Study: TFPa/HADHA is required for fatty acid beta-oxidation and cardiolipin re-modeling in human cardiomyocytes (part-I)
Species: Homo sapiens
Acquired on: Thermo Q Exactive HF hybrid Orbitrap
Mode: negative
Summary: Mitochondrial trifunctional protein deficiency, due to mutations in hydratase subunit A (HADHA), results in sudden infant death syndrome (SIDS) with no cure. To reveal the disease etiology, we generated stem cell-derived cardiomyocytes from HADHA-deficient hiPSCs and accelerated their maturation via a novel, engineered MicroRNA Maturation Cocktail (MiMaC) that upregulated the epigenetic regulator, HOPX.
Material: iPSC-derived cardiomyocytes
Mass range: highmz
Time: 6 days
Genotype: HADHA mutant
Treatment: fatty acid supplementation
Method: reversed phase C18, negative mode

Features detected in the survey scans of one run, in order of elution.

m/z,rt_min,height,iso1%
1544.098,5.47,2.1e4,-
1953.954,5.47,1.8e4,-
1579.973,5.47,1.8e4,-
1369.856,5.47,1.8e4,96
1382.119,5.47,4.9e4,-
1991.970,5.47,3.0e4,-
1666.201,5.48,6.7e4,99
1384.124,5.48,2.2e4,-
1712.204,5.48,1.1e5,97
1494.082,5.48,3.5e4,-
1991.466,5.48,3.3e4,70
1966.962,5.48,2.9e4,-
1653.183,5.48,1.8e4,-
1978.963,5.49,2.7e4,126
1378.460,5.49,2.2e4,-
1626.168,5.49,1.0e5,93
1574.134,5.49,9.7e4,-
1698.188,5.49,8.7e4,100
1383.122,5.49,4.9e4,-
1722.188,5.49,1.8e4,-
1966.458,5.50,2.8e4,61
1685.175,5.50,2.5e4,-
1652.182,5.50,1.9e4,-
1672.174,5.50,4.8e4,-
1701.193,5.50,2.2e4,-
1275.830,5.51,2.0e4,115
1466.049,5.51,6.3e4,89
1573.204,5.51,1.8e4,-
1472.108,5.51,1.8e4,75
1689.195,5.52,2.0e4,-
1612.190,5.52,9.6e4,94
1558.098,5.52,9.4e4,-
1575.136,5.52,8.6e4,-
1249.814,5.52,7.6e4,74
1465.128,5.52,5.9e4,-
1638.208,5.52,4.6e4,113
1673.177,5.52,4.4e4,71
1598.152,5.52,4.1e4,88
1698.779,5.52,2.5e4,-
1567.110,5.52,2.2e4,-
1329.926,5.52,2.0e4,101
1684.179,5.52,1.8e4,-
1496.110,5.53,7.8e4,-
1624.159,5.53,3.7e4,108
1363.059,5.53,2.5e4,80
1471.073,5.53,2.2e4,-
1572.207,5.53,2.1e4,-
1570.101,5.53,4.4e4,103
1569.125,5.53,1.8e4,-
1538.141,5.54,1.1e5,37
1464.121,5.54,6.8e4,-
1452.132,5.54,6.1e4,100
1498.120,5.54,4.4e4,50
1696.778,5.54,2.2e4,144
1594.113,5.54,1.7e4,105
1699.780,5.54,2.1e4,-
1634.131,5.56,1.1e5,115
1280.058,5.56,6.9e4,95
1463.075,5.56,4.7e4,-
1620.111,5.56,3.8e4,99
1490.058,5.56,2.4e4,-
1659.226,5.56,2.3e4,-
1211.750,5.56,9.3e4,-
1611.140,5.56,8.0e4,-
1609.131,5.56,7.0e4,-
1542.090,5.56,5.7e4,-
1482.075,5.56,4.3e4,42
1748.795,5.56,3.1e4,88
1327.808,5.56,3.1e4,80
1290.879,5.56,2.5e4,-
1470.141,5.56,2.5e4,-
1284.815,5.56,2.7e4,-
1462.076,5.57,1.3e5,-
1608.124,5.57,8.6e4,-
1480.072,5.57,7.5e4,105
1747.793,5.57,3.8e4,-
1471.145,5.57,3.8e4,60
1379.930,5.57,2.6e4,-
1314.072,5.57,2.4e4,-
1341.826,5.57,1.3e5,78
1610.136,5.57,1.1e5,-
1531.101,5.57,1.1e5,-
1413.078,5.57,8.2e4,109
1212.755,5.57,6.3e4,51
1612.152,5.57,5.3e4,-
1533.851,5.57,4.4e4,-
1380.940,5.57,4.0e4,49
1535.322,5.57,3.8e4,-
1660.149,5.57,3.1e4,118
1441.026,5.57,3.1e4,-
1491.049,5.57,3.0e4,-
1632.057,5.57,2.6e4,108
1338.896,5.57,2.3e4,-
1444.046,5.57,2.1e4,-
1300.057,5.57,2.0e4,-
1464.090,5.57,1.8e4,-
1541.139,5.58,5.5e4,-
1307.819,5.59,1.3e5,84
1356.084,5.59,3.5e4,75
1291.880,5.59,2.8e4,48
1315.074,5.59,2.3e4,82
1367.842,5.59,6.2e4,95
1303.066,5.59,4.9e4,-
1534.318,5.59,4.4e4,-
1265.853,5.59,2.9e4,105
1510.860,5.59,2.2e4,-
1632.042,5.60,2.8e4,-
1471.067,5.61,2.5e4,-
1662.159,5.61,1.9e4,-
1539.102,5.61,1.4e5,-
1559.079,5.61,9.5e4,-
1540.132,5.61,8.1e4,-
1582.077,5.61,8.1e4,94
1515.112,5.61,5.1e4,-
1566.119,5.61,3.6e4,107
1549.109,5.61,3.4e4,-
1389.077,5.61,3.2e4,105
1525.102,5.61,3.1e4,-
1595.213,5.61,2.0e4,124
1571.203,5.61,1.8e4,-
1614.070,5.61,1.7e4,95
1613.150,5.62,2.5e4,-
1508.066,5.62,1.5e5,90
1483.057,5.64,2.3e4,-
1590.189,5.64,3.9e4,66
1491.124,5.64,3.8e4,-
1596.119,5.64,3.5e4,70
1617.189,5.64,2.6e4,-
1642.217,5.64,1.8e4,62
1618.132,5.64,4.6e4,-
1575.174,5.64,3.6e4,-
1499.129,5.64,2.9e4,-
1621.139,5.64,2.3e4,95
1607.109,5.64,2.0e4,-
1380.845,5.65,1.8e4,56
1582.123,5.65,2.0e4,-
1568.125,5.65,8.5e4,91
1560.137,5.65,6.4e4,-
1613.178,5.65,3.2e4,-
1540.068,5.66,9.5e4,107
1393.857,5.66,8.5e4,83
1576.127,5.66,7.0e4,102
1592.127,5.66,6.3e4,93
1549.161,5.66,3.8e4,-
1442.071,5.66,3.7e4,89
1523.152,5.66,3.7e4,-
1566.082,5.66,3.0e4,-
1379.840,5.66,2.5e4,-
1600.059,5.66,1.8e4,78
1548.075,5.67,3.3e4,93
1532.153,5.67,3.2e4,82
1397.083,5.67,3.9e4,-
1515.068,5.67,2.2e4,-
1253.053,5.68,2.7e4,69
1249.866,5.68,1.9e4,111
1498.063,5.69,1.4e5,105
1550.090,5.69,5.9e4,-
1490.052,5.69,5.9e4,105
1398.088,5.69,3.9e4,52
1620.142,5.69,3.3e4,-
1596.197,5.69,2.8e4,-
1329.083,5.69,2.8e4,110
1371.065,5.69,2.6e4,84
1574.045,5.69,1.7e4,-
1574.183,5.69,4.5e4,-
1472.050,5.69,3.5e4,106
1363.948,5.69,3.0e4,-
1508.158,5.69,2.9e4,88
1473.138,5.70,9.6e4,-
1614.207,5.70,9.2e4,105
1619.139,5.70,4.4e4,-
1600.191,5.70,4.1e4,101
1583.169,5.70,2.0e4,70
1572.180,5.71,6.5e4,97
1559.183,5.71,2.0e4,-
1525.169,5.72,8.9e4,-
1507.103,5.72,5.5e4,-
1664.226,5.72,4.7e4,93
1379.989,5.72,2.9e4,-
1604.143,5.72,2.5e4,-
1654.205,5.72,2.4e4,-
1206.998,5.72,2.1e4,63
1570.141,5.72,7.6e4,92
1576.206,5.72,6.8e4,103
1549.194,5.72,5.2e4,-
1630.192,5.72,4.5e4,100
1490.151,5.72,3.7e4,-
1533.121,5.72,3.5e4,-
1598.212,5.72,3.3e4,-
1650.208,5.72,2.3e4,98
1627.215,5.73,4.0e4,-
1535.174,5.73,2.8e4,-
1474.148,5.73,2.8e4,-
1659.202,5.73,2.7e4,76
1628.198,5.73,3.5e4,-
1558.158,5.73,2.5e4,-
1657.220,5.73,2.1e4,-
1581.161,5.74,9.2e4,45
1668.219,5.74,8.8e4,102
1489.138,5.74,8.7e4,-
